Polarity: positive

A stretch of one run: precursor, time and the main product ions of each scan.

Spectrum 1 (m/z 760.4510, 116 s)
top (> 50 %): [226.1250; 136.0806; 115.0906]
high (15–50 %): [620.3262; 389.1901; 282.2872; 249.1672; 247.1173; 198.1304; 185.1353; 102.0600; 86.1004; 84.0484; 70.0696]
mid (4–15 %): [523.2712; 412.3186; 412.2321; 373.2289; 278.1604; 274.1306; 265.2583; 260.1459; 250.1692; 246.1320; 233.1436; 231.1074; 227.1266; 203.1076; 183.1190; 169.1384; 153.1076; 140.1125; 129.0722; 124.1178; 120.0864; 91.0567]

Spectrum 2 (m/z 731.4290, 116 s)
top (> 50 %): [226.1263; 136.0804; 115.0910]
high (15–50 %): [389.1979; 249.1679; 102.0583; 86.1003; 84.0479; 70.0689]
mid (4–15 %): [660.4559; 659.4409; 620.3419; 523.2762; 382.3047; 342.2728; 292.1357; 264.1468; 260.1462; 250.1764; 247.1154; 233.1396; 231.1069; 227.1304; 202.0936; 199.1145; 198.1299; 191.0811; 181.1038; 169.1012; 141.1111; 137.0826; 129.0724; 119.0528; 116.0742; 101.0739; 91.0593]

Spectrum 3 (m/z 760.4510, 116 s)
top (> 50 %): [226.1259; 136.0808; 115.0909]
high (15–50 %): [620.3230; 282.2867; 249.1689; 231.1054; 185.1363; 102.0590; 86.1000; 84.0481; 70.0691]
mid (4–15 %): [689.4625; 621.3245; 523.2786; 412.2349; 389.1977; 344.1766; 278.1577; 274.1285; 260.1466; 250.1735; 247.1145; 246.1327; 243.1192; 227.1288; 219.1174; 203.1105; 202.0938; 198.1304; 183.1168; 169.1415; 140.1129; 124.1183; 120.0840; 91.0601]

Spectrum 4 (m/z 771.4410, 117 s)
top (> 50 %): [115.0909; 102.0591; 84.0482]
high (15–50 %): [595.3334; 226.1244; 185.1350; 140.1108; 136.0812; 70.0681]
mid (4–15 %): [758.3984; 668.3199; 597.8312; 596.3459; 557.2702; 548.3883; 543.2880; 483.2472; 482.2494; 458.2108; 409.1694; 319.1849; 282.2864; 265.2617; 247.1150; 198.1307; 91.0599; 86.1006; 85.0488]

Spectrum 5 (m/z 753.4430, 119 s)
top (> 50 %): [226.1260; 185.1335; 136.0800; 115.0914; 102.0588; 84.0479; 70.0690]
high (15–50 %): [517.3120; 282.2885; 249.1678; 198.1311; 140.1109; 116.0768; 86.1001]
mid (4–15 %): [753.4350; 640.3535; 620.3162; 523.2680; 518.3290; 426.3384; 413.2031; 404.2302; 389.1936; 380.3244; 310.1718; 296.2988; 278.1600; 260.1475; 254.2510; 247.1145; 209.0947; 203.1070; 181.1055; 141.1087; 137.0824; 91.0587]

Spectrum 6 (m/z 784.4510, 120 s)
top (> 50 %): [185.1353; 140.1125; 102.0585]
high (15–50 %): [646.3694; 482.2502; 136.0775; 84.0496]
mid (4–15 %): [784.4553; 758.4011; 741.3503; 735.4144; 712.3514; 677.8927; 659.3341; 601.3104; 600.8156; 595.3345; 557.7776; 557.2750; 549.2842; 543.2788; 534.7521; 518.2480; 497.2619; 483.2543; 319.1858; 296.1677; 249.1681; 226.1286; 198.1283; 186.1377; 167.1233; 141.1142; 115.0923; 86.1007; 70.0688]

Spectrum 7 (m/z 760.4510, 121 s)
top (> 50 %): [226.1277; 136.0809; 115.0913]
high (15–50 %): [620.3198; 389.1906; 282.2844; 249.1670; 247.1198; 231.1087; 198.1316; 102.0597; 84.0487; 70.0683]
mid (4–15 %): [750.3525; 689.4535; 412.3207; 412.2341; 309.1585; 274.1222; 264.1397; 250.1726; 246.1326; 243.1204; 227.1244; 213.0937; 203.1128; 202.0886; 181.1022; 169.1402; 157.0674; 137.0821; 124.1163; 119.0533; 91.0586; 86.0998; 72.0838]

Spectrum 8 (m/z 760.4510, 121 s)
top (> 50 %): [226.1255; 136.0796; 115.0908]
high (15–50 %): [620.3246; 412.2336; 282.2869; 249.1680; 247.1141; 198.1303; 102.0588; 86.1014; 84.0483; 70.0681]
mid (4–15 %): [689.4786; 671.4512; 523.2570; 412.3116; 390.2120; 389.1917; 371.1802; 264.1418; 260.1445; 243.1246; 235.1503; 231.1055; 227.1262; 209.1015; 203.1110; 200.1247; 199.1121; 181.1001; 169.1375; 147.0792; 135.0940; 129.0727; 124.1170]

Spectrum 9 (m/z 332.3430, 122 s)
top (> 50 %): [91.0580]
high (15–50 %): [240.2742]
mid (4–15 %): [92.0635]
low (≤ 4 %): [278.8904; 241.2803; 171.1221]

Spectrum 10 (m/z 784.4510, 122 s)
top (> 50 %): [185.1333; 140.1116; 102.0590]
high (15–50 %): [595.3315; 136.0810; 84.0478]
mid (4–15 %): [775.9355; 712.3578; 710.3836; 659.3298; 603.2859; 601.2848; 590.8693; 584.2955; 559.2766; 557.7760; 557.2720; 551.2967; 543.2835; 494.2712; 493.2525; 482.2517; 389.1943; 321.1994; 319.1933; 303.0766; 296.1642; 226.1263; 198.1347; 186.1360; 167.1239; 141.1171; 115.0903; 86.1015; 70.0704]

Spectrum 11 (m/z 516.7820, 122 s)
top (> 50 %): [212.2440; 136.0807]
high (15–50 %): [233.0970; 167.0475; 107.0529; 91.0592; 84.0495]
mid (4–15 %): [287.1230; 268.1062; 261.0976; 254.2609; 250.0900; 215.0894; 214.0942; 213.2470; 205.1025; 199.0787; 198.2303; 188.0785; 181.0665; 163.1447; 160.0845; 155.0821; 154.0515; 153.0718; 146.0630; 139.0569; 137.0810; 130.0547; 129.0713; 126.0610; 125.0728; 119.0527; 112.0436; 97.1064; 70.0347]

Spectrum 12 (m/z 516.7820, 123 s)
top (> 50 %): [212.2441; 136.0820]
high (15–50 %): [188.0749; 107.0548; 91.0586; 84.0483]
mid (4–15 %): [437.1623; 348.0904; 314.1013; 268.1038; 261.0938; 254.2556; 240.1076; 237.2341; 233.1049; 216.0674; 213.2431; 205.1060; 199.0811; 198.2250; 181.0671; 157.0695; 147.0511; 146.0670; 140.0392; 137.0857; 136.0446; 126.0586; 125.0775; 122.0293; 121.1081; 119.0557; 111.0591; 102.0619; 87.0582; 74.0650]

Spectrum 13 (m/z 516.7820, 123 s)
top (> 50 %): [136.0802]
high (15–50 %): [250.1276; 233.0957; 213.2449; 212.2452; 198.2269; 145.0804; 143.0883; 139.0568; 119.0532; 102.0587; 91.0567]
mid (4–15 %): [323.2443; 304.1096; 268.1084; 261.0965; 254.2525; 251.0729; 240.1003; 199.0773; 188.0751; 184.0770; 171.0834; 157.0641; 147.0473; 146.0668; 140.0385; 122.0273; 116.0738; 111.0601; 107.0655; 107.0523; 99.0604; 85.0373; 84.0488; 74.0629]

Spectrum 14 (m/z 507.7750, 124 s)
top (> 50 %): [216.0699; 198.2242; 152.0881; 136.0827; 129.0750; 107.0516; 103.0529; 84.0476]
high (15–50 %): [458.1821; 410.3112; 392.1237; 376.1290; 373.1341; 337.1240; 223.0835; 213.2462; 212.2430; 205.1021; 189.0936; 188.0811; 181.0631; 170.0990; 167.0932; 160.0882; 153.0725; 143.0851; 140.0367; 139.0552; 125.0771; 122.0371; 122.0154; 120.0836; 108.0575; 93.0777; 91.0577; 83.0873]

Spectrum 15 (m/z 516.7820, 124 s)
top (> 50 %): [136.0803]
high (15–50 %): [212.2459; 198.2316; 119.0534; 107.0532; 91.0565]
mid (4–15 %): [459.1077; 324.1335; 269.0794; 261.0878; 237.2261; 233.0982; 224.0816; 220.2139; 216.0750; 215.1714; 214.2504; 213.2475; 213.0997; 205.1076; 188.0755; 153.0731; 147.0524; 146.0650; 139.0522; 137.0770; 135.0531; 126.0616; 125.0790; 122.0280; 121.0466; 116.0723; 111.0597; 85.0488; 84.0502; 74.0628]

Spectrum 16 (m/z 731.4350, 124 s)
top (> 50 %): [226.1261; 120.0849; 115.0908; 70.0691]
high (15–50 %): [231.1084; 227.1265; 141.1079; 136.0816; 102.0580; 86.0972; 84.0490]
mid (4–15 %): [675.4472; 640.3051; 604.3260; 507.2728; 389.1987; 376.1564; 373.1953; 326.1435; 305.2003; 268.2711; 265.1219; 249.1626; 248.1401; 247.1213; 243.1226; 233.1730; 231.0853; 230.1302; 227.1078; 203.1148; 198.1258; 181.1049; 153.1081; 121.0907; 101.0766]

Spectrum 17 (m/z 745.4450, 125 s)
top (> 50 %): [226.1232; 136.0810; 115.0908]
high (15–50 %): [249.1691; 247.1134; 198.1344; 169.1363; 102.0594; 86.0994; 84.0474; 70.0687]
mid (4–15 %): [659.4602; 620.3259; 614.3832; 523.2614; 493.2474; 389.1877; 382.3014; 294.1969; 282.2928; 278.1620; 274.1273; 264.1502; 246.1330; 243.1192; 233.1345; 231.1072; 227.1263; 203.1049; 202.0908; 201.1275; 192.1084; 188.1082; 147.0481; 119.0556; 116.0930]

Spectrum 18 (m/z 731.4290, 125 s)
top (> 50 %): [226.1241; 120.0873; 115.0910; 102.0593]
high (15–50 %): [268.2723; 249.1665; 231.1073; 198.1305; 141.1079; 136.0802; 101.0743; 86.1005; 84.0494; 70.0693]
mid (4–15 %): [676.4454; 644.3332; 575.3187; 563.2879; 507.2812; 380.2891; 344.1688; 302.1487; 247.1242; 243.1172; 231.1244; 230.1390; 227.1381; 208.1175; 203.1098; 185.0977; 172.1242; 168.0748; 129.0723; 121.0877; 116.0940; 103.0582]

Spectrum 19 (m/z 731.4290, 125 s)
top (> 50 %): [226.1248; 120.0859; 115.0914]
high (15–50 %): [506.2683; 249.1674; 136.0797; 102.0582; 86.0978; 84.0488; 70.0698]
mid (4–15 %): [675.4451; 627.2830; 605.3343; 604.3279; 587.2980; 576.3156; 563.2869; 510.2465; 507.2751; 278.1636; 268.2695; 265.1323; 260.1477; 258.1264; 243.1201; 231.1023; 230.1339; 213.0908; 209.0989; 169.1027; 153.1073; 141.1029; 137.0832; 116.0908; 103.0572; 101.0762]

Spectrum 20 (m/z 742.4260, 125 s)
top (> 50 %): [226.1276; 115.0914; 102.0582; 84.0482]
high (15–50 %): [551.3168; 203.1049; 198.1309; 136.0792; 120.0873; 70.0703]
mid (4–15 %): [738.4053; 718.3459; 668.3569; 639.0521; 620.3294; 570.3546; 522.2701; 521.2718; 458.1920; 438.2198; 389.1949; 344.1667; 281.0981; 278.1598; 251.2452; 249.1677; 247.1234; 231.1032; 230.0872; 208.1162; 181.1008; 169.1397; 116.0931; 103.0574; 101.0744; 91.0607]

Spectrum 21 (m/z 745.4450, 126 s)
top (> 50 %): [226.1259; 136.0797; 115.0912]
high (15–50 %): [249.1678; 247.1164; 231.1053; 198.1306; 102.0592; 86.1003; 84.0479; 70.0685]
mid (4–15 %): [659.4471; 621.3192; 620.3231; 523.2647; 519.2558; 412.2231; 389.1921; 382.3066; 344.1774; 326.1562; 319.1779; 298.1638; 264.1416; 246.1278; 243.1163; 227.1302; 203.1086; 202.0940; 183.1226; 181.1025; 169.1373; 129.0716; 116.0938; 101.0755; 72.0839]

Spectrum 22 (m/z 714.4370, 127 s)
top (> 50 %): [226.1248; 115.0915; 86.1001]
high (15–50 %): [268.2709; 231.1081; 203.1057; 153.1055; 136.0807; 102.0589; 84.0486; 70.0699]
mid (4–15 %): [675.4552; 570.3729; 570.3499; 473.2849; 371.1728; 339.2098; 324.9574; 286.2753; 278.1526; 260.1465; 249.1666; 244.1347; 242.1487; 241.0930; 227.1337; 208.1122; 199.1866; 198.1323; 197.1346; 181.1038; 169.1068; 141.1075; 129.0714; 101.0753; 71.0686]

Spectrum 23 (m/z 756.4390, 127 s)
top (> 50 %): [115.0913; 102.0583]
high (15–50 %): [136.0817; 116.0927; 84.0477; 70.0685]
mid (4–15 %): [756.4391; 740.3372; 659.3292; 648.3164; 623.3082; 601.3046; 596.3371; 595.3298; 584.3740; 548.2723; 545.2463; 543.7816; 496.2766; 494.2620; 484.2519; 483.2509; 482.2459; 383.1772; 349.1290; 344.1704; 326.1547; 319.1874; 226.1223; 208.1135; 119.0525; 86.1005]

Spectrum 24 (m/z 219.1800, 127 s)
top (> 50 %): [203.1503; 145.1055; 119.0887; 105.0739; 91.0591; 79.0550]
high (15–50 %): [162.1407; 160.1313; 145.0721; 133.1085; 131.0944; 130.0806; 128.0640; 123.0763; 121.1037; 117.0728; 115.0599; 93.0757]
mid (4–15 %): [219.1833; 204.0790; 202.0905; 189.1392; 186.1404; 173.1333; 173.1008; 170.1097; 155.0887; 147.1096; 143.0912; 133.0750; 129.0684; 120.0930; 109.0712; 106.0727; 103.0574; 92.0602]

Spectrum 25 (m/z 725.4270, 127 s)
top (> 50 %): [517.3254; 115.0909; 102.0590; 84.0484]
high (15–50 %): [404.2404; 268.2705; 242.0784; 226.1221; 86.0991; 70.0686]
mid (4–15 %): [694.3970; 590.3080; 547.2537; 518.3235; 518.2701; 458.2080; 432.2519; 416.1426; 337.1603; 291.1514; 251.2381; 116.0771; 103.0623]

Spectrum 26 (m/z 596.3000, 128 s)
top (> 50 %): [407.2294]
high (15–50 %): [408.2334; 212.0599]
mid (4–15 %): [363.2017; 182.1216]
low (≤ 4 %): [409.2306; 389.2374; 364.2048; 241.0895; 217.1303; 213.0608; 173.1397; 157.1068; 141.0202; 136.1206; 119.0895; 108.0856; 105.0744; 95.0535; 91.0592; 70.0681]

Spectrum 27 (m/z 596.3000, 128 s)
top (> 50 %): [407.2308]
high (15–50 %): [408.2364; 212.0596]
mid (4–15 %): [363.2072]
low (≤ 4 %): [364.1984; 213.0671; 182.1248; 157.1063; 145.1031; 143.0885; 141.0233; 136.1167; 105.0732]

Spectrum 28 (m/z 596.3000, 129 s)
top (> 50 %): [407.2313]
high (15–50 %): [408.2336; 212.0598]
mid (4–15 %): [363.2052; 182.1220; 141.0214]
low (≤ 4 %): [409.2418; 389.2120; 241.0877; 217.1273]

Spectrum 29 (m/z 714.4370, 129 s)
top (> 50 %): [226.1247; 115.0913]
high (15–50 %): [675.4465; 268.2702; 198.1301; 136.0827; 102.0591; 86.1013; 84.0496; 70.0687]
mid (4–15 %): [676.4568; 571.3309; 570.3417; 556.3145; 552.3265; 513.2265; 473.2838; 370.3052; 339.2149; 302.1441; 297.1674; 284.1303; 276.1775; 249.1670; 244.1308; 231.1050; 227.1304; 214.1635; 203.1095; 199.1862; 197.1368; 183.1522; 181.1008; 169.0992; 141.1066; 101.0764]

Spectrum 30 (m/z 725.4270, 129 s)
top (> 50 %): [115.0908; 102.0594; 84.0478]
high (15–50 %): [680.3996; 517.3257; 404.2356; 268.2753; 226.1223; 86.0997; 70.0679]
mid (4–15 %): [712.3040; 681.3758; 609.3511; 601.2758; 534.3655; 530.2469; 518.7693; 518.3261; 518.2544; 502.2349; 502.2115; 446.2885; 142.0558; 129.0674; 103.0660]

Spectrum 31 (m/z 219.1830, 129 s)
top (> 50 %): [119.0900; 105.0747; 91.0584]
high (15–50 %): [203.1512; 161.1370; 161.1023; 147.0883; 145.1084; 143.0904; 133.1063; 129.0722; 128.0682; 121.1066; 103.0581; 93.0743; 79.0587]
mid (4–15 %): [217.0832; 205.0687; 204.1528; 188.1277; 187.1214; 173.1006; 159.0887; 155.0965; 147.1232; 142.0810; 135.1219; 133.0686; 131.0897; 130.0798; 117.0744; 115.0590; 107.0920; 107.0858; 104.0581; 77.0412]

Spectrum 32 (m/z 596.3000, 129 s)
top (> 50 %): [407.2302]
high (15–50 %): [408.2345; 212.0588]
mid (4–15 %): [363.2039]
low (≤ 4 %): [364.2064; 217.1305; 213.0961; 213.0643; 182.1229; 141.0227; 112.0415]

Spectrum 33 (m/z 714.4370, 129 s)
top (> 50 %): [226.1264; 115.0907]
high (15–50 %): [339.2134; 268.2709; 231.1051; 141.1062; 102.0583; 86.0998; 84.0485; 70.0687]
mid (4–15 %): [570.3428; 561.2758; 490.2506; 473.2958; 450.2111; 398.3055; 376.1515; 370.3046; 302.1400; 294.1829; 284.1391; 269.2785; 265.1322; 260.1508; 249.1701; 227.1288; 214.1608; 213.0927; 199.1866; 198.1281; 197.1374; 196.1549; 192.1060; 181.1040; 136.0831; 101.0744]

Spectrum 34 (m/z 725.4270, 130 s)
top (> 50 %): [115.0910; 102.0581; 84.0480]
high (15–50 %): [517.3187; 404.2380; 291.1511; 86.1004; 70.0684]
mid (4–15 %): [725.4323; 712.2901; 680.3849; 626.2932; 534.3682; 518.3254; 518.2746; 470.7251; 405.2480; 373.2097; 268.2714; 227.1168; 226.1276; 208.1165; 155.0856; 152.1172; 141.1076; 136.0777; 116.0926; 109.1035; 97.0816]

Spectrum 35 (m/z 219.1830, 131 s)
top (> 50 %): [203.1491; 145.1061; 119.0890; 105.0750; 91.0576]
high (15–50 %): [219.1805; 173.1069; 170.1141; 161.1397; 161.1028; 147.1225; 143.0918; 133.1054; 131.0892; 129.0743; 121.1072; 117.0723; 115.0565; 79.0561; 77.0451]
mid (4–15 %): [189.1405; 188.1262; 160.1279; 159.0796; 155.0894; 152.0675; 146.1119; 145.0666; 142.0840; 138.9667; 135.1211; 135.0965; 128.0666; 127.0588; 109.0683; 93.0722]

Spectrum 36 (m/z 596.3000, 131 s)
top (> 50 %): [407.2297]
high (15–50 %): [408.2356; 212.0606]
mid (4–15 %): [363.1995; 213.0924; 141.0191; 136.1172]
low (≤ 4 %): [389.2209; 217.1267; 145.1061; 119.0875]

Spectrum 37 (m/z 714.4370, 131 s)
top (> 50 %): [226.1268; 115.0901]
high (15–50 %): [302.1402; 268.2727; 231.1073; 136.0791; 102.0587; 86.0997; 84.0491; 70.0683]
mid (4–15 %): [698.3983; 675.4407; 605.3261; 570.3197; 506.2463; 476.3641; 473.2882; 294.1881; 278.1597; 276.1779; 260.1478; 249.1710; 241.0827; 227.1278; 214.1599; 201.0822; 199.1898; 198.1320; 197.1354; 196.1534; 181.1031; 169.1055; 141.1065; 101.0743; 97.0803; 81.0730]

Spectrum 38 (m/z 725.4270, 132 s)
top (> 50 %): [115.0902; 102.0589; 84.0482]
high (15–50 %): [707.3365; 680.4021; 518.3273; 517.3232; 268.2652; 226.1263; 86.1013; 70.0684]
mid (4–15 %): [716.4218; 681.3928; 668.0091; 646.3840; 546.2733; 533.3508; 502.2318; 446.2840; 404.2377; 291.1502; 268.2849; 197.1354; 165.1410; 121.1088; 116.0931; 104.0645; 85.0336]

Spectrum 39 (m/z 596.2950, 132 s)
top (> 50 %): [407.2291; 212.0598]
high (15–50 %): [408.2316]
mid (4–15 %): [182.1140; 181.0532; 157.1044; 145.1086; 135.0860; 129.0739; 119.0876; 94.0690; 70.0643]
low (≤ 4 %): [407.2806; 363.1990; 344.9915; 253.1307; 222.1252; 208.1315; 181.1082; 173.1016; 169.1154; 168.1021; 164.0416; 148.0731; 146.1043; 144.0982; 143.0968; 143.0855; 141.0243; 136.1155; 135.0514; 133.0987; 131.0920; 112.0399; 107.0940; 67.0603]

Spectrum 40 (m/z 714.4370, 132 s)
top (> 50 %): [226.1266; 115.0912; 84.0488]
high (15–50 %): [339.2141; 269.2754; 249.1695; 231.1073; 102.0583; 101.0739; 86.1001; 70.0686]
mid (4–15 %): [695.3813; 685.3896; 677.4544; 571.3404; 570.3436; 507.2476; 428.2680; 427.2485; 380.2857; 297.1635; 268.2743; 260.1338; 214.1572; 203.1102; 198.1334; 197.1358; 196.1572; 181.1044; 169.1042; 156.0855; 153.1037; 141.1087; 136.0806; 129.0692; 96.0848]
